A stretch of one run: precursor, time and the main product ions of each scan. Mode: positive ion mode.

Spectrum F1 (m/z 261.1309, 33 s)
[261.1309,999];[136.0610,475];[250.8792,277];[148.0620,194];[98.9775,164];[250.9123,152];
[170.9140,127];[184.9471,118];[137.0372,116];[196.1602,107];[138.0708,106];[133.0297,102];
[132.0800,94];[107.0451,92]

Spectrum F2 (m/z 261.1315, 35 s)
[261.1296,999];[250.8751,187];[136.9277,132];[249.8744,128];[175.1514,118];[148.0630,107];
[116.9659,105];[119.0369,104];[170.9199,103];[136.0621,101];[46.0309,99];[126.0286,86];
[232.8723,86];[106.0520,82]

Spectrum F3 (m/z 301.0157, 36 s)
[186.0901,999];[221.0584,484];[185.0813,446];[108.0686,242];[223.0560,208];[204.0312,126];
[107.0593,110];[222.0625,107];[187.0943,90];[219.0439,86];[169.0630,69];[206.0312,57];
[220.0498,50];[159.0812,48]

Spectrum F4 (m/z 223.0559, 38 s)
[186.0897,999];[185.0825,885];[108.0672,508];[187.0913,215];[158.0698,179];[159.0830,172];
[97.9694,160];[134.0737,133];[215.0113,131];[144.0609,123];[221.0632,123];[115.0433,121];
[205.9311,119];[178.0693,112]

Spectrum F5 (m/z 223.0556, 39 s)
[186.0898,999];[185.0820,900];[108.0702,710];[221.0623,311];[107.0614,291];[109.0714,239];
[159.0770,208];[158.0674,194];[170.0642,194];[119.0466,164];[97.9701,151];[169.0607,138];
[179.0663,134];[187.0892,129]

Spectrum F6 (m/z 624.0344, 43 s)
[622.0294,999];[540.0059,151];[477.9897,59];[558.0143,57];[624.0326,41]

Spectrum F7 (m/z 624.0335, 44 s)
[622.0292,999];[540.0058,158];[477.9894,72];[558.0162,65];[475.9916,48];[393.9716,44];
[455.9846,42]

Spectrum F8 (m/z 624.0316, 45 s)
[622.0292,999];[540.0056,150];[477.9882,73];[558.0137,57]

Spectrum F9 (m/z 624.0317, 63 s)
[622.0294,999];[540.0067,167];[477.9894,81];[558.0157,68];[393.9715,52];[475.9938,44]

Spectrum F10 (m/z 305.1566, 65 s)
[305.1581,999];[162.0213,310];[133.0991,183];[142.0344,142];[186.0943,107];[187.0529,104];
[110.0626,95];[145.1037,87];[179.0506,85];[275.9010,85];[136.0603,83];[111.1119,82];
[169.8648,81];[178.0731,78]

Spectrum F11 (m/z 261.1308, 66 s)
[261.1291,999];[148.0626,186];[136.0617,182];[216.8751,141];[134.0842,136];[137.1489,126];
[249.9310,123];[234.0609,121];[133.1031,119];[168.0097,118];[44.9476,116];[240.0316,116];
[176.0628,112];[215.0523,111]

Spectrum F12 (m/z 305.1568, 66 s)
[305.1588,999];[162.0245,197];[142.0308,182];[130.0526,128];[116.0176,119];[179.0488,119];
[216.0299,111];[231.0450,105];[201.1675,89];[170.0267,86];[155.9744,77];[228.9137,76];
[136.0640,75];[237.8532,74]

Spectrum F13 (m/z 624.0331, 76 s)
[622.0294,999];[540.0054,159];[477.9885,72];[558.0165,56];[455.9864,45];[393.9704,44]

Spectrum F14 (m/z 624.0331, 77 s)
[622.0297,999];[540.0051,150];[558.0164,62];[477.9892,58]

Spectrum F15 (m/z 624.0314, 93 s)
[622.0283,999];[540.0050,148];[477.9893,59];[558.0155,46];[393.9708,43]

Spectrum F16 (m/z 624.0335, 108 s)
[622.0291,999];[540.0050,131];[477.9894,56];[558.0159,52];[393.9696,45]

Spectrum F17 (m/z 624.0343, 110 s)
[622.0291,999];[540.0051,126];[477.9868,62];[558.0168,42]

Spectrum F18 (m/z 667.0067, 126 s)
[622.0266,999];[623.0342,196];[540.0027,106];[622.1230,56];[558.0061,51];[622.9284,49];
[238.0891,47];[190.0613,45];[401.3111,45];[449.4548,45];[309.9449,44];[395.0047,44];
[414.0414,43];[584.2290,42]

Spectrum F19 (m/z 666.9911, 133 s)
[622.0254,999];[623.0272,181];[540.0011,122];[558.0258,113];[330.0604,56];[477.9774,52];
[304.1380,48];[393.9664,48];[269.9398,47];[622.1162,47];[212.9152,45];[482.1794,45];
[109.0950,43];[623.1492,43]

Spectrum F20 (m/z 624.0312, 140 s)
[622.0289,999];[540.0044,133];[477.9890,57];[558.0153,54]

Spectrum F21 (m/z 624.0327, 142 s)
[622.0284,999];[540.0045,141];[477.9887,68];[558.0152,48];[393.9722,44];[624.0327,42]

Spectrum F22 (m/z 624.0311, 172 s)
[622.0289,999];[540.0054,158];[558.0157,58];[477.9886,56];[393.9704,49];[475.9941,43]

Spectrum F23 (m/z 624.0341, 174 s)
[622.0290,999];[540.0042,149];[477.9898,47];[558.0179,47];[475.9921,41];[393.9690,40]

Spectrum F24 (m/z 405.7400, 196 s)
[226.1166,999];[155.0828,867];[199.1101,798];[129.1021,650];[227.1079,540];[198.1239,438];
[229.1548,422];[311.2037,380];[156.0827,230];[209.0937,227];[238.1240,207];[110.0709,199];
[339.1903,185];[246.1862,183]

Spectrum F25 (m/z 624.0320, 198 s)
[622.0284,999];[540.0044,152];[477.9912,64];[558.0154,53];[393.9720,41]

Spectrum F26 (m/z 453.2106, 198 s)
[453.2097,999];[359.2596,146];[81.9570,125];[322.0636,122];[316.6855,119];[136.0805,117];
[188.0908,116];[301.8372,113];[355.1562,113];[167.0912,111];[446.7749,110];[122.0681,108];
[183.1123,108];[183.1472,108]

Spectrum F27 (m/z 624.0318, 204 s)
[622.0291,999];[540.0050,147];[477.9899,72];[558.0157,58]

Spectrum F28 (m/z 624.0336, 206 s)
[622.0300,999];[540.0059,143];[477.9890,61];[558.0139,56];[393.9693,43]

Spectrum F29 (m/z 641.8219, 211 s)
[129.1037,999];[216.1335,454];[315.2006,446];[227.1022,413];[199.1072,365];[297.1867,350];
[226.1182,331];[256.1653,301];[498.2674,216];[198.1243,211];[370.1694,181];[325.1549,149];
[130.1049,130];[230.1498,126]

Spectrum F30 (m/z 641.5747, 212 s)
[129.1024,999];[216.1352,907];[315.2003,650];[199.1077,626];[226.1177,411];[297.1918,364];
[227.1036,351];[498.2704,271];[155.0814,267];[198.1225,246];[370.1765,236];[269.1236,234];
[115.0848,201];[325.1508,196]

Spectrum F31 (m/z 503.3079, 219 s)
[133.0862,999];[177.1134,570];[285.0196,193];[371.2253,140];[89.0628,133];[120.0815,111];
[156.0095,111];[215.1696,111];[159.0984,110];[140.0464,109];[112.0508,106];[268.9596,104];
[362.2268,104];[134.0845,103]

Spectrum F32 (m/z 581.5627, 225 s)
[129.1005,999];[199.1124,542];[242.1143,427];[227.1028,393];[136.0741,372];[155.0787,353];
[290.1590,250];[97.0276,248];[355.1923,246];[213.0874,240];[167.1143,225];[224.0982,217];
[201.1219,206];[513.2889,204]

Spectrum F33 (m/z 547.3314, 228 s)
[133.0855,999];[177.1139,287];[129.1012,222];[213.0860,187];[227.1052,180];[120.0785,176];
[244.1390,155];[400.1655,148];[384.9954,140];[483.0615,132];[381.7106,127];[394.2075,127];
[333.1612,126];[128.0900,124]

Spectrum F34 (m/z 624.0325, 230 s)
[622.0288,999];[540.0049,140];[477.9881,59];[558.0145,45];[393.9695,41]

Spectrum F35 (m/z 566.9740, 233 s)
[129.1014,999];[110.0730,694];[242.1096,675];[199.1081,621];[230.1561,617];[318.1444,567];
[227.0978,528];[483.3008,498];[221.1074,490];[155.0824,459];[136.0732,417];[327.2068,397];
[209.0910,390];[481.2521,386]

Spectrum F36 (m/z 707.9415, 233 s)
[129.1024,999];[569.2468,662];[213.0849,568];[120.0814,510];[226.1177,495];[244.1257,446];
[207.1138,422];[235.1053,370];[197.1299,311];[263.1038,286];[141.0685,280];[479.7448,267];
[227.1013,261];[258.1445,261]

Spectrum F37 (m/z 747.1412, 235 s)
[740.3900,999];[129.1031,689];[393.2070,577];[268.1338,470];[492.2822,452];[474.2789,383];
[586.3183,370];[199.1127,363];[369.1733,363];[370.7000,363];[741.4019,356];[269.1326,344];
[227.1080,342];[129.0531,329]

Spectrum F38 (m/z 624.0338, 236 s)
[622.0297,999];[540.0049,151];[477.9895,66];[558.0150,53]

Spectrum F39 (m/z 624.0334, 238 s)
[622.0293,999];[540.0066,163];[477.9887,71];[558.0160,54];[475.9958,45];[455.9868,41];
[413.9774,40]

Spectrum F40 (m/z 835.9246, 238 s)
[129.1019,999];[169.1335,890];[199.1083,718];[216.1326,588];[197.1271,564];[198.1315,529];
[227.1029,519];[256.1667,510];[230.1514,359];[547.2822,335];[155.0814,324];[738.3657,309];
[136.0783,302];[437.2123,284]

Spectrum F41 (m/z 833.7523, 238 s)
[129.1019,999];[169.1330,733];[216.1351,599];[403.2148,470];[315.2035,456];[548.2949,400];
[737.8699,396];[199.1078,384];[593.3372,344];[268.1269,330];[755.3793,316];[227.1031,308];
[198.1264,302];[646.3547,300]

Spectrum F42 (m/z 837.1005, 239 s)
[169.1348,999];[129.1019,747];[197.1286,653];[646.3613,383];[155.0833,374];[199.1096,340];
[755.3981,316];[136.0758,288];[226.1218,287];[216.1357,265];[315.2005,254];[227.1046,242];
[628.3462,202];[427.1624,191]

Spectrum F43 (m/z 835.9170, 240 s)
[129.1023,999];[169.1329,698];[199.1052,446];[547.2921,388];[628.3536,383];[343.2258,373];
[136.0748,362];[646.3482,360];[536.7418,335];[315.2018,325];[755.3868,316];[227.1059,314];
[216.1348,308];[737.8804,306]

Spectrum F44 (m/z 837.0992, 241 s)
[169.1319,999];[197.1287,500];[129.1000,357];[323.3243,309];[226.1226,298];[183.1487,285];
[547.2859,285];[419.1874,278];[283.1224,265];[378.2375,259];[381.2217,259];[152.0604,254];
[256.1333,254];[200.1102,245]

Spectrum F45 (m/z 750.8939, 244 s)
[129.1022,999];[492.2827,811];[227.1035,361];[393.2184,335];[378.2013,331];[230.1494,318];
[169.1320,292];[658.3430,284];[323.1696,277];[136.0739,269];[493.2788,264];[474.2727,246];
[466.2246,236];[688.3995,227]

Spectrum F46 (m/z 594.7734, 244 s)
[136.0751,999];[129.1022,305];[223.1065,304];[166.0869,298];[240.1385,281];[254.1499,269];
[181.0573,267];[116.0721,238];[316.1295,225];[153.0644,216];[380.1350,214];[267.1349,202];
[257.1631,193];[167.0943,190]

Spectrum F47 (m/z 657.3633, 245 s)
[657.3686,999];[152.0558,152];[110.0698,148];[245.1119,134];[136.0749,125];[201.1270,122];
[550.2887,116];[227.0992,105];[485.2594,104];[159.1005,95];[512.2402,91];[383.2104,90];
[426.2133,89];[523.2488,89]

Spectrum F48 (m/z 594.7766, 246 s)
[136.0752,999];[223.1068,520];[129.1019,380];[166.0824,250];[181.0571,230];[120.0798,221];
[119.0518,204];[178.0854,200];[202.0899,186];[268.1560,184];[226.1645,173];[152.0571,171];
[269.1067,171];[362.1417,171]

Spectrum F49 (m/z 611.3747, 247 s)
[211.1453,999];[310.2136,530];[183.1507,395];[215.1439,271];[136.0656,255];[187.1087,222];
[129.0993,221];[311.2171,213];[110.0725,185];[425.2704,176];[159.1124,164];[284.1593,156];
[397.2414,143];[227.1070,131]

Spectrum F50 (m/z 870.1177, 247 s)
[197.1277,999];[296.2007,547];[169.1349,378];[230.1490,339];[646.3508,330];[424.2236,306];
[402.1364,226];[199.1043,215];[584.8066,215];[298.1570,209];[489.1403,198];[647.3358,198];
[647.3680,196];[547.2818,182]

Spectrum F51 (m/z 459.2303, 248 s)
[136.0747,999];[110.0707,465];[253.0926,443];[120.0796,337];[382.1349,295];[166.0871,291];
[364.1284,291];[237.1245,212];[185.1582,159];[283.1428,150];[181.1073,142];[169.1041,132];
[243.1492,122];[331.2136,122]

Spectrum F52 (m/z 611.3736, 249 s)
[211.1450,999];[183.1479,416];[136.0638,274];[310.2146,248];[284.1619,240];[159.1131,212];
[425.2839,202];[215.1339,170];[311.2090,163];[120.0771,158];[496.3177,158];[212.1468,156];
[295.1665,156];[110.0686,153]

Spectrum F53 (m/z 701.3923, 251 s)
[701.3824,999];[129.1013,571];[211.1517,440];[241.1110,327];[644.0140,327];[181.0523,287];
[227.1939,250];[504.2730,248];[167.0811,243];[457.2387,241];[157.0986,229];[156.0781,214];
[457.7064,209];[178.0626,202]

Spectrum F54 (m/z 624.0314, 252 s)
[622.0304,999];[540.0063,142];[477.9883,70];[558.0156,51]

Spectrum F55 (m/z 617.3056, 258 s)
[540.0021,999];[558.0182,759];[477.9863,582];[475.9907,579];[311.9501,520];[331.9567,363];
[455.9856,345];[120.0830,306];[129.0995,299];[468.2145,274];[256.1634,271];[353.9601,271];
[415.9791,269];[226.1571,257]

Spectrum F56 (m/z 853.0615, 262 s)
[465.1290,999];[431.1416,617];[305.0982,560];[408.1032,519];[292.0794,466];[104.0529,382];
[256.1317,347];[357.1773,344];[769.4088,318];[238.1183,310];[485.2370,296];[467.2197,289];
[339.1660,287];[768.8755,285]

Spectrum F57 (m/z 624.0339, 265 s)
[622.0284,999];[540.0052,170];[477.9888,77];[558.0176,58];[393.9699,47];[455.9865,42]

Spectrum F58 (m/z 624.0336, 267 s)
[622.0292,999];[540.0058,143];[477.9880,64];[558.0168,54];[393.9723,44];[455.9861,40]

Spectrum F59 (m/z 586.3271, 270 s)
[129.1024,999];[120.0812,647];[226.1149,429];[242.1870,405];[227.1080,365];[536.3207,299];
[233.1611,290];[430.1822,281];[413.1664,255];[204.0992,249];[311.2034,203];[339.2109,174];
[518.3096,161];[186.0871,160]

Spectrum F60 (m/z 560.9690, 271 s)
[188.0727,999];[237.1337,811];[146.0628,439];[205.0960,408];[110.0724,319];[166.0596,250];
[129.1054,247];[189.0779,238];[350.2227,234];[227.1027,228];[159.0929,190];[223.1521,188];
[171.1152,186];[272.1663,180]

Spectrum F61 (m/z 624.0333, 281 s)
[622.0300,999];[540.0063,204];[477.9877,60];[558.0138,56];[475.9942,51];[393.9706,40]

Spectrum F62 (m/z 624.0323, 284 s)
[622.0294,999];[540.0054,156];[477.9898,70];[558.0181,62];[393.9714,53]

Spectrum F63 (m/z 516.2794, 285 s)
[516.2835,999];[513.7620,199];[133.0912,155];[144.0760,116];[240.1169,115];[177.1135,100];
[369.1327,99];[198.0806,74];[199.1086,70];[275.1094,70];[226.1704,68];[230.9606,65];
[269.1221,65];[467.2646,64]

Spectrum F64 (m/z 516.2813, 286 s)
[516.2784,999];[513.2756,231];[152.0571,196];[171.1122,184];[122.0637,150];[131.0791,132];
[271.1409,124];[284.1299,120];[129.1012,117];[340.1357,115];[133.0871,114];[375.1987,111];
[339.2150,109];[262.1180,106]

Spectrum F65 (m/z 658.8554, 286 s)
[129.1027,999];[199.1057,940];[227.1044,410];[212.1407,256];[155.0811,245];[242.1834,240];
[230.1419,221];[398.1878,217];[187.0726,212];[244.0985,210];[323.6852,210];[646.3448,210];
[521.3168,208];[136.0699,206]

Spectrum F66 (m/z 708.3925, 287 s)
[233.1645,999];[120.0808,547];[261.1610,404];[129.1015,254];[332.1956,187];[234.1684,169];
[216.1344,145];[240.1382,144];[357.1792,129];[397.2057,123];[317.1868,119];[498.2610,116];
[270.1421,113];[262.1654,107]

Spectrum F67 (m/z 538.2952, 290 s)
[538.2994,999];[144.0708,235];[177.1062,203];[535.7977,174];[143.0638,169];[243.1688,143];
[110.0668,138];[262.1214,128];[407.1745,128];[131.0587,127];[166.0900,122];[131.0769,118];
[268.1699,116];[134.1050,113]

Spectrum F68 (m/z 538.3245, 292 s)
[133.0849,999];[124.0835,555];[155.0962,259];[102.0674,224];[146.0936,217];[177.1131,213];
[134.0896,173];[136.0745,173];[355.2271,166];[359.9670,151];[231.1518,135];[535.3077,134];
[214.1555,130];[117.0943,128]

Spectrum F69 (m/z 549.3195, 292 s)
[133.0860,999];[177.1125,637];[144.0751,472];[166.0863,419];[110.0724,250];[129.1045,222];
[179.1168,222];[437.2396,203];[481.2806,201];[134.0918,193];[265.1550,181];[295.1918,175];
[265.1659,163];[199.1007,159]

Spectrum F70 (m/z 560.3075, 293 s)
[560.3082,999];[166.0897,103];[144.0771,91];[133.0873,82];[177.1096,80];[558.3058,77];
[557.3055,69];[345.2282,58];[210.1211,56];[557.8126,54];[122.0746,47];[159.0930,45];
[421.7051,44];[524.4271,42]

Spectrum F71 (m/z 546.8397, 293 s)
[133.0861,999];[144.0763,548];[177.1127,465];[102.0674,397];[221.1350,310];[166.0918,214];
[155.0963,190];[502.7472,173];[196.0406,153];[124.0781,150];[115.0625,137];[129.1001,130];
[328.0519,128];[123.0848,125]

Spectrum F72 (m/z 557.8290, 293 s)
[177.1097,999];[133.0856,498];[144.0768,495];[120.0850,456];[129.1015,427];[188.1075,381];
[535.2847,375];[166.0935,327];[259.1048,320];[199.0888,275];[221.1361,271];[243.1274,265];
[202.9753,259];[311.1859,255]

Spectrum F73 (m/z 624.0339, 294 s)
[622.0284,999];[540.0060,155];[477.9897,68];[558.0176,50];[455.9872,46];[393.9695,42];
[475.9935,42]

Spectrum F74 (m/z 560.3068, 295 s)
[560.3139,999];[133.0853,432];[124.0813,395];[221.1375,348];[155.0972,278];[177.1161,276];
[152.0564,223];[235.1144,212];[432.9719,179];[244.1357,165];[221.1789,159];[283.1725,157];
[223.1491,155];[102.0686,152]

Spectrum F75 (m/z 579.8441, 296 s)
[133.0872,999];[177.1123,802];[166.0905,552];[188.1062,403];[144.0760,305];[131.0691,282];
[484.2768,252];[232.1325,225];[262.1325,209];[525.3198,209];[136.0638,207];[178.1176,207];
[129.1038,198];[391.2020,196]

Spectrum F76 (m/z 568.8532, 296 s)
[177.1129,999];[133.0856,867];[155.1012,384];[221.1409,338];[283.1801,299];[124.0831,297];
[102.0681,277];[146.0929,270];[144.0736,263];[134.0912,256];[131.0676,228];[166.0963,219];
[110.0647,203];[152.0586,165]

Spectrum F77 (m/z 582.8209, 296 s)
[582.8237,999];[133.0858,127];[177.1115,111];[144.0778,109];[580.3079,105];[120.0852,97];
[166.0927,86];[581.2991,77];[221.1287,75];[226.1232,63];[170.0618,54];[558.0020,54];
[347.1626,53];[147.0425,52]

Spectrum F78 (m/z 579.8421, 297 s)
[133.0876,999];[177.1110,758];[102.0707,418];[124.0737,396];[223.1120,293];[129.1006,277];
[178.1147,277];[569.3119,274];[283.1724,242];[229.1183,233];[247.1390,215];[412.2278,215];
[225.0954,209];[166.0925,204]

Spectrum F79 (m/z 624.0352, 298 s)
[622.0295,999];[540.0061,130];[477.9884,57];[558.0151,46]

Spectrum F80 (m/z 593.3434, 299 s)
[133.0858,999];[177.1123,848];[144.0768,535];[166.0885,295];[155.0999,282];[221.1395,261];
[102.0672,206];[175.0953,158];[146.0966,136];[188.1001,125];[419.2259,120];[590.2889,115];
[243.1221,112];[507.2822,112]

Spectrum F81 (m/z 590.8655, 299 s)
[133.0861,999];[177.1121,599];[144.0754,373];[124.0798,155];[175.0977,152];[221.1399,135];
[166.0870,116];[199.1254,104];[102.0659,101];[131.0664,101];[129.1016,99];[331.1669,95];
[134.0896,94];[155.0995,93]

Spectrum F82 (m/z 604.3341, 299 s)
[604.3317,999];[177.1117,213];[144.0759,102];[601.3317,83];[188.1039,81];[136.0601,80];
[133.0849,79];[166.0925,74];[602.3376,64];[161.0723,54];[227.1007,53];[210.1109,49];
[601.8223,47];[221.1386,42]

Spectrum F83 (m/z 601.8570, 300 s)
[133.0848,999];[177.1118,622];[144.0767,554];[221.1404,368];[166.0878,316];[131.0705,298];
[120.0807,220];[129.1007,211];[188.1026,201];[210.1177,200];[152.0600,189];[136.0625,187];
[158.0953,180];[262.1288,180]

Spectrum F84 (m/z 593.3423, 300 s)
[133.0856,999];[144.0792,918];[199.1065,912];[129.1023,662];[177.1153,473];[227.1016,337];
[294.1826,296];[327.1991,290];[224.1071,280];[355.1943,269];[532.2296,257];[120.0808,251];
[200.1156,251];[124.0815,241]

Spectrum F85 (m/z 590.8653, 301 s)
[199.1070,999];[129.1026,943];[133.0865,706];[227.1046,684];[294.1790,656];[355.1987,481];
[224.1035,474];[120.0790,413];[242.1116,388];[413.1603,379];[144.0735,377];[560.2261,329];
[327.2018,298];[110.0688,293]

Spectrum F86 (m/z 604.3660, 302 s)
[133.0853,999];[177.1121,676];[102.0688,546];[124.0805,475];[146.0949,445];[155.0983,381];
[131.0710,161];[136.0612,158];[134.0904,144];[111.0758,111];[221.1392,107];[144.0720,101];
[117.0890,92];[174.0666,83]

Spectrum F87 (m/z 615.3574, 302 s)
[133.0856,999];[177.1133,929];[144.0772,598];[221.1406,361];[102.0666,286];[124.0801,253];
[166.0879,252];[146.0908,242];[210.1179,213];[155.1006,182];[134.0908,149];[347.1618,141];
[419.2216,129];[222.1341,127]

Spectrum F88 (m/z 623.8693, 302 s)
[622.0297,999];[540.0060,128];[477.9881,66];[558.0157,43]

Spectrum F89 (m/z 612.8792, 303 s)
[133.0852,999];[177.1108,808];[144.0767,454];[166.0906,341];[124.0811,232];[175.0969,217];
[129.1005,182];[131.0706,163];[221.1391,161];[188.1089,149];[155.0937,139];[136.0650,131];
[567.3027,124];[157.0836,120]

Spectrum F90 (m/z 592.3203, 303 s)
[199.1074,999];[129.1021,985];[227.1011,500];[155.0867,391];[242.1156,386];[327.2022,377];
[133.0873,359];[224.1053,344];[532.2392,344];[294.1805,310];[355.1977,287];[277.1502,282];
[356.1434,280];[295.1761,262]

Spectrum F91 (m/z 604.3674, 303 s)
[133.0877,999];[124.0787,719];[177.1131,437];[102.0680,416];[155.0973,380];[146.0971,246];
[136.0615,228];[601.8603,205];[339.2178,187];[450.9083,159];[221.1344,150];[111.0790,149];
[415.2743,147];[319.2035,141]

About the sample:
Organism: Homo sapiens
Acquired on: maXis
Sample: material: gastrointestinal mucosal biopsy or stool; method: aqueous extract, maXis
Dataset: Human dataset
Accession: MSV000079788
